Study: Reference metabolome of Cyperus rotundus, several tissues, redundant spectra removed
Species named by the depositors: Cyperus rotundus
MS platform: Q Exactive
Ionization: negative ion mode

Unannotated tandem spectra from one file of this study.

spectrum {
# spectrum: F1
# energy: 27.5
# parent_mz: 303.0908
mz  abundance
303.091  34
96.959  100
}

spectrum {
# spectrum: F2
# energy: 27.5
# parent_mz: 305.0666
mz  abundance
305.066  68
261.077  7
221.045  10
219.066  17
179.034  22
167.034  21
165.018  23
164.010  7
139.039  22
137.023  30
125.023  100
123.008  7
109.028  18
57.033  8
}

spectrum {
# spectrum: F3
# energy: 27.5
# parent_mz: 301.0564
mz  abundance
301.056  100
175.003  5
169.013  25
168.005  5
152.006  5
151.003  83
139.039  4
125.023  78
124.015  5
107.013  18
83.013  31
81.033  7
65.002  10
57.033  11
}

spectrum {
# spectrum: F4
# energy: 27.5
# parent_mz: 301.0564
mz  abundance
301.056  100
193.013  2
175.003  4
169.013  25
168.005  15
151.003  58
149.995  3
139.039  3
125.023  55
124.016  3
107.013  7
83.013  12
65.002  3
57.033  4
}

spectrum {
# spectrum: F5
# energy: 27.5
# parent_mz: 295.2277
mz  abundance
295.228  100
278.220  7
277.217  71
161.044  2
158.090  2
157.086  89
133.049  3
113.096  4
113.024  2
111.081  3
101.023  3
71.012  4
59.012  11
}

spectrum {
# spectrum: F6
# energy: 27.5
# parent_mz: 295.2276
mz  abundance
295.228  100
278.220  4
277.217  44
225.149  6
209.155  6
195.138  29
171.102  3
133.049  5
113.023  2
101.023  4
85.028  3
73.028  3
71.012  6
59.012  19
}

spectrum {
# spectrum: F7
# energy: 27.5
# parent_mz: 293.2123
mz  abundance
293.212  100
275.202  11
265.217  2
256.131  2
223.133  8
211.134  6
205.123  1
195.138  10
183.138  28
179.143  1
113.096  2
109.065  2
71.012  2
59.012  2
}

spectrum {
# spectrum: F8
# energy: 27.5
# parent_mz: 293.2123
mz  abundance
293.213  100
249.185  2
236.104  1
221.154  2
197.118  2
195.138  1
185.117  6
149.096  1
125.096  2
113.096  9
97.065  1
71.013  1
59.013  36
57.033  3
}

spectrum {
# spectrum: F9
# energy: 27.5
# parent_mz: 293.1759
mz  abundance
293.176  7
237.108  5
236.105  72
222.157  6
221.154  100
220.146  50
218.094  2
207.102  5
205.123  8
192.115  7
177.091  5
71.012  9
}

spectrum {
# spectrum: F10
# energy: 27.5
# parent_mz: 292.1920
mz  abundance
236.105  4
221.155  6
220.146  3
200.128  8
161.045  2
157.142  5
156.138  100
89.023  2
71.013  4
59.012  6
}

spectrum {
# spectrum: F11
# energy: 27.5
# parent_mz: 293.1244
mz  abundance
293.124  100
131.070  65
119.034  10
113.060  5
113.023  8
101.023  16
89.023  22
85.065  18
85.028  7
83.013  2
72.992  2
71.013  24
69.938  4
59.013  44
}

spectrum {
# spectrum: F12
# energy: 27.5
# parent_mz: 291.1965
mz  abundance
291.197  100
273.186  2
223.133  1
211.133  2
197.117  4
185.118  17
171.102  1
141.127  1
125.096  8
123.080  2
121.101  16
97.065  2
93.069  1
57.033  2
}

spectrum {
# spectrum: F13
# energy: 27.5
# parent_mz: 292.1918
mz  abundance
236.105  6
221.154  7
220.146  3
200.128  8
185.118  2
161.045  2
157.142  5
156.138  100
89.023  4
71.013  4
59.013  14
}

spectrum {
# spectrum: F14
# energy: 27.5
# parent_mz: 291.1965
mz  abundance
291.196  100
273.186  2
247.206  2
235.170  5
219.139  5
207.138  3
195.138  1
181.123  2
123.081  1
97.065  11
83.049  1
71.049  36
59.012  4
55.017  1
}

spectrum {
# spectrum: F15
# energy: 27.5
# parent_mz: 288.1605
mz  abundance
288.160  100
176.035  5
149.048  1
148.039  1
137.043  1
137.023  2
136.039  38
135.032  7
134.024  41
109.028  5
108.044  4
93.033  2
92.049  1
81.033  1
}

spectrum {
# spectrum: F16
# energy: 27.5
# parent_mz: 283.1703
mz  abundance
283.170  79
164.115  5
163.112  96
108.052  3
107.049  100
}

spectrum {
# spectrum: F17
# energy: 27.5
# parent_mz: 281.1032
mz  abundance
281.103  12
161.045  8
119.049  52
113.023  74
101.023  16
99.007  8
96.959  7
95.013  11
89.023  11
85.028  53
83.012  11
73.028  19
71.013  100
59.013  42
}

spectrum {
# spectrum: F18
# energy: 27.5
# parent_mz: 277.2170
mz  abundance
277.217  100
275.202  1
233.228  1
71.013  1
70.055  1
59.013  2
}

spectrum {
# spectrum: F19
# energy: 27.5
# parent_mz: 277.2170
mz  abundance
277.217  100
233.226  1
59.012  1
}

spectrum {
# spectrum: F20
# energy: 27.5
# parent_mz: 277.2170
mz  abundance
277.217  100
259.207  1
233.227  1
71.012  1
59.012  2
}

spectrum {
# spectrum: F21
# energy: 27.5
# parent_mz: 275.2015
mz  abundance
275.202  100
257.193  1
245.045  1
231.211  8
226.015  1
209.142  1
199.079  1
177.165  2
166.071  1
116.927  1
116.868  1
71.013  3
59.013  6
}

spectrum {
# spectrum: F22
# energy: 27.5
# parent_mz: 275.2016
mz  abundance
275.201  100
260.069  1
257.190  1
231.211  9
231.103  2
177.164  2
161.023  1
111.008  1
76.024  1
71.013  2
59.013  6
57.033  1
}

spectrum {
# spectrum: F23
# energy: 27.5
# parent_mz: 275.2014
mz  abundance
275.201  100
257.188  1
231.211  8
177.164  3
76.084  1
71.103  1
71.012  1
59.012  5
}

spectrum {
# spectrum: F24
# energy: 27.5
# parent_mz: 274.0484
mz  abundance
274.048  100
230.058  57
229.050  23
215.034  45
212.047  6
201.055  11
189.019  8
187.040  6
176.011  4
173.060  7
159.045  6
157.065  8
147.008  6
143.049  8
}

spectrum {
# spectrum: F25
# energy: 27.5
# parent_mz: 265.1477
mz  abundance
265.148  72
96.959  100
79.956  2
}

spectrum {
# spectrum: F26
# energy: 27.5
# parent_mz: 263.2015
mz  abundance
263.201  100
261.187  1
219.211  1
127.075  1
71.013  1
59.013  3
}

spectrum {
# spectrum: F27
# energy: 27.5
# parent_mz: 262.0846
mz  abundance
262.085  52
246.085  7
245.082  100
231.066  14
227.071  10
221.045  7
217.086  20
191.034  6
189.055  12
166.026  5
165.019  18
151.003  6
145.101  8
137.023  8
}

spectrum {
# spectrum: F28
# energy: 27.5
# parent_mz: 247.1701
mz  abundance
247.170  100
231.138  1
}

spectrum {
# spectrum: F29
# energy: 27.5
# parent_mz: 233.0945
mz  abundance
233.095  50
173.045  3
96.968  71
93.033  4
78.958  100
59.013  15
}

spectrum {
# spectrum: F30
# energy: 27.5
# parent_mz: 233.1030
mz  abundance
233.103  100
218.073  11
217.072  100
161.063  4
159.084  2
150.008  5
149.009  73
136.972  3
134.993  8
93.000  4
74.989  9
59.012  4
}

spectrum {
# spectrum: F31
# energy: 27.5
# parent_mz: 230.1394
mz  abundance
230.139  100
187.152  1
186.149  15
184.133  1
168.138  1
131.090  2
130.086  34
116.070  1
114.091  4
99.924  1
99.044  1
87.044  1
72.052  1
71.049  21
}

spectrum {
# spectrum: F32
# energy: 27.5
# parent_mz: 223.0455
mz  abundance
223.045  29
208.037  8
205.035  39
193.013  10
147.029  6
129.018  27
111.008  47
101.023  13
85.028  100
83.013  12
71.012  17
59.013  12
57.033  19
55.018  6
}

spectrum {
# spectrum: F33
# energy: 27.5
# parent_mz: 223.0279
mz  abundance
223.028  100
208.037  1
206.996  6
179.144  1
150.988  1
150.009  1
149.009  12
96.959  1
93.000  7
75.961  1
74.989  16
61.987  1
59.966  1
59.012  1
}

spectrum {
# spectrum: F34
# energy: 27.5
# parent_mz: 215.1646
mz  abundance
215.165  19
144.008  10
137.023  3
122.893  3
111.044  2
93.033  5
61.987  2
59.013  100
}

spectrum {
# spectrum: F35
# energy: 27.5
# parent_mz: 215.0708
mz  abundance
215.071  100
201.051  3
200.047  26
198.121  2
197.118  23
172.052  3
154.131  3
153.128  36
144.008  2
122.893  1
93.033  1
87.007  1
59.012  1
57.033  1
}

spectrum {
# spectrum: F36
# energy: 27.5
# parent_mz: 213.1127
mz  abundance
213.112  17
187.061  2
170.126  8
169.123  100
151.112  14
}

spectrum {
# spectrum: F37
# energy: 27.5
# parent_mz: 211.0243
mz  abundance
211.024  20
178.998  5
169.013  3
152.006  7
151.003  100
107.013  26
83.013  10
65.002  20
63.023  4
}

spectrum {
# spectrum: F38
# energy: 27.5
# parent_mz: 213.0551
mz  abundance
213.055  100
203.071  2
198.032  6
195.138  1
185.060  5
170.036  2
159.044  1
158.068  1
157.065  8
143.049  1
141.128  1
105.033  1
65.002  1
59.012  2
}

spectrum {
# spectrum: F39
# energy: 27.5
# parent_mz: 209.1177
mz  abundance
209.118  17
165.127  5
121.028  33
109.064  4
97.065  3
85.028  3
61.987  2
59.013  100
57.033  4
}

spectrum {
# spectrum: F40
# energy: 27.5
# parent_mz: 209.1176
mz  abundance
209.118  100
194.058  2
194.022  2
179.034  2
165.055  2
137.060  2
124.039  3
122.031  3
121.028  58
85.028  2
83.049  1
71.012  1
61.987  8
59.012  2
}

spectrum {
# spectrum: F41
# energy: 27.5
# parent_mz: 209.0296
mz  abundance
209.029  8
191.018  11
133.013  13
129.018  10
111.008  5
89.023  9
85.028  100
84.020  3
75.007  6
72.992  5
71.075  3
71.012  29
59.012  12
57.033  11
}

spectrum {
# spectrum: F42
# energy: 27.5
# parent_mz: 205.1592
mz  abundance
205.159  100
189.128  2
}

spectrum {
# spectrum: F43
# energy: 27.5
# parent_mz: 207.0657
mz  abundance
207.066  18
193.045  7
192.042  100
177.018  17
164.047  3
149.024  3
134.032  2
133.028  33
105.033  5
}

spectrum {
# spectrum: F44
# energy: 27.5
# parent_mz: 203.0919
mz  abundance
188.047  3
159.043  3
143.070  5
141.018  2
131.049  3
99.080  4
97.029  5
72.992  2
71.013  5
69.033  4
59.013  100
}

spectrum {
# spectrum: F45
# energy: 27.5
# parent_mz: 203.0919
mz  abundance
143.071  4
99.081  4
71.013  2
69.033  3
59.013  100
}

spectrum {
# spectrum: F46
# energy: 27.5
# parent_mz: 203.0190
mz  abundance
203.019  100
141.018  22
129.018  5
123.008  6
115.002  12
97.028  98
95.013  10
87.007  16
85.028  10
79.018  10
75.007  7
72.992  11
71.013  54
69.033  77
}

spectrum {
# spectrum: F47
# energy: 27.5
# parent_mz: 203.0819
mz  abundance
203.082  58
186.055  3
159.092  19
143.069  3
142.065  26
130.065  3
117.053  6
116.049  100
74.023  33
72.008  25
}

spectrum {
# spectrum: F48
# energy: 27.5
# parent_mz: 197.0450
mz  abundance
197.045  28
183.025  7
182.021  100
168.001  3
166.998  42
153.055  15
138.031  16
124.011  4
123.008  65
121.028  16
95.013  15
89.002  2
}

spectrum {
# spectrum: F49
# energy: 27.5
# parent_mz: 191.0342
mz  abundance
191.035  8
176.011  3
147.044  7
122.032  6
121.028  100
111.008  14
93.034  2
87.007  9
85.028  11
}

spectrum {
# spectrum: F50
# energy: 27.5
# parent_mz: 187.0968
mz  abundance
187.097  39
169.086  3
160.051  2
143.107  2
126.099  7
125.096  100
123.081  7
97.065  12
57.033  4
}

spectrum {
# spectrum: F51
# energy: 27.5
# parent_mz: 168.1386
mz  abundance
168.138  7
125.023  9
59.032  2
58.028  100
}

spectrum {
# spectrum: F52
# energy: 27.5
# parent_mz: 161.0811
mz  abundance
161.081  89
131.034  42
117.055  38
115.039  51
99.044  92
89.023  20
87.044  21
85.028  100
83.013  21
81.033  14
73.028  31
71.049  29
71.013  68
59.013  68
}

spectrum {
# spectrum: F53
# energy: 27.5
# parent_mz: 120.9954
mz  abundance
120.996  22
108.021  18
95.024  25
94.029  100
93.033  21
92.024  8
91.029  9
82.016  23
79.029  41
79.016  6
67.029  7
66.034  16
65.997  13
65.013  17
}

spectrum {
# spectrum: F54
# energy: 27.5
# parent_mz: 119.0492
mz  abundance
119.049  100
93.033  4
93.008  6
92.024  5
92.013  9
91.029  10
79.029  3
77.013  4
68.013  5
65.997  13
65.013  16
64.018  3
59.012  4
50.002  7
}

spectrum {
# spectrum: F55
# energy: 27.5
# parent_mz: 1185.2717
mz  abundance
624.129  5
623.125  44
327.051  6
286.044  6
285.040  100
284.033  2
199.039  2
175.039  3
151.003  3
133.028  6
}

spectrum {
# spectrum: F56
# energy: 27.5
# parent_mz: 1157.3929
mz  abundance
624.129  6
623.125  52
327.051  6
286.044  6
285.040  100
284.033  2
199.039  2
175.039  2
151.003  3
133.028  5
85.028  2
}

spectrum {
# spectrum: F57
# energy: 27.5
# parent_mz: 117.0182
mz  abundance
117.018  11
99.008  8
74.031  3
73.028  100
}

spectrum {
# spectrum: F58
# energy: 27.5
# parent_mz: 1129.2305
mz  abundance
667.152  25
461.072  37
329.067  45
314.043  17
313.035  3
299.020  23
286.044  6
285.040  100
271.025  11
175.039  3
151.003  4
133.028  7
113.023  4
85.028  3
}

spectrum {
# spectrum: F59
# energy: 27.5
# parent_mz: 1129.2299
mz  abundance
668.155  5
667.152  35
462.076  5
461.072  53
337.078  4
329.066  45
314.043  15
299.020  21
286.044  6
285.040  100
271.025  10
151.003  4
133.028  6
85.028  3
}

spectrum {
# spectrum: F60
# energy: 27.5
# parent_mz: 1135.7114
mz  abundance
678.499  17
677.497  100
659.486  3
451.328  8
225.160  10
161.045  5
149.044  3
113.023  5
101.023  14
83.049  7
83.013  6
81.033  3
}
